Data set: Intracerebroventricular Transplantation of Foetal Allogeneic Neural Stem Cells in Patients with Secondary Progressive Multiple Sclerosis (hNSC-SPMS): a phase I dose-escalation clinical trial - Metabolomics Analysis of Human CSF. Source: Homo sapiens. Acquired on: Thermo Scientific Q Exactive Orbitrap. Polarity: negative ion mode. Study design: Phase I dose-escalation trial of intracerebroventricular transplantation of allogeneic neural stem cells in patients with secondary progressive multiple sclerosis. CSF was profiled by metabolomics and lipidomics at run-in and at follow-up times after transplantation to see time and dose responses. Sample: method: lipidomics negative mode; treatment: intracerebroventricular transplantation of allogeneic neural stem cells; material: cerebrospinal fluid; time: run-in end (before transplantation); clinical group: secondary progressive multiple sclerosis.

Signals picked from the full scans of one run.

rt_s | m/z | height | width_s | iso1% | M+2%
242 | 845.6920 | 8.6e3 | 4 | - | -
242 | 192.0774 | 8.2e3 | 4 | - | -
242 | 204.1237 | 7.7e3 | 3 | - | -
242 | 259.1220 | 7.6e3 | 6 | - | -
242 | 175.0969 | 9.5e3 | 8 | - | -
242 | 243.1604 | 8.7e3 | 4 | - | -
242 | 208.0976 | 6.8e3 | 3 | - | -
242 | 503.2028 | 1.1e4 | 21 | - | -
242 | 702.5454 | 9.8e3 | 3 | - | -
242 | 469.0296 | 9.4e3 | 14 | - | -
242 | 1013.8797 | 6.9e3 | 3 | - | -
243 | 144.0656 | 2.6e4 | 82 | - | -
243 | 167.1182 | 8.2e3 | 9 | - | -
243 | 184.1337 | 8.0e3 | 8 | - | -
243 | 213.1131 | 7.9e3 | 3 | - | -
243 | 449.2948 | 7.2e3 | 6 | - | -
243 | 236.9852 | 7.0e3 | 2 | - | -
243 | 237.1245 | 1.1e4 | 26 | - | -
243 | 283.2284 | 8.2e3 | 3 | - | -
243 | 1000.8663 | 7.7e3 | 5 | - | -
243 | 475.3837 | 7.1e3 | 4 | - | -
243 | 238.1562 | 6.8e3 | 6 | - | -
244 | 1016.8541 | 1.1e4 | 22 | - | -
244 | 175.0870 | 9.9e3 | 9 | - | -
244 | 274.1666 | 9.1e3 | 14 | - | -
244 | 285.1136 | 7.0e3 | 4 | - | -
245 | 250.1451 | 1.0e4 | 13 | - | -
245 | 135.0553 | 8.4e3 | 10 | - | -
245 | 250.0480 | 7.9e3 | 3 | - | -
245 | 310.1779 | 9.6e3 | 3 | - | -
245 | 245.1062 | 7.9e3 | 4 | - | -
245 | 284.1702 | 6.9e3 | 3 | - | -
245 | 253.0755 | 1.0e4 | 14 | - | -
245 | 290.9694 | 9.3e3 | 4 | - | -
245 | 188.0923 | 7.2e3 | 4 | - | -
246 | 262.1563 | 1.1e4 | 25 | - | -
246 | 243.1604 | 9.1e3 | 6 | - | -
246 | 669.1209 | 8.5e3 | 6 | - | -
246 | 161.9128 | 8.3e3 | 7 | - | -
246 | 160.0607 | 8.1e3 | 3 | - | -
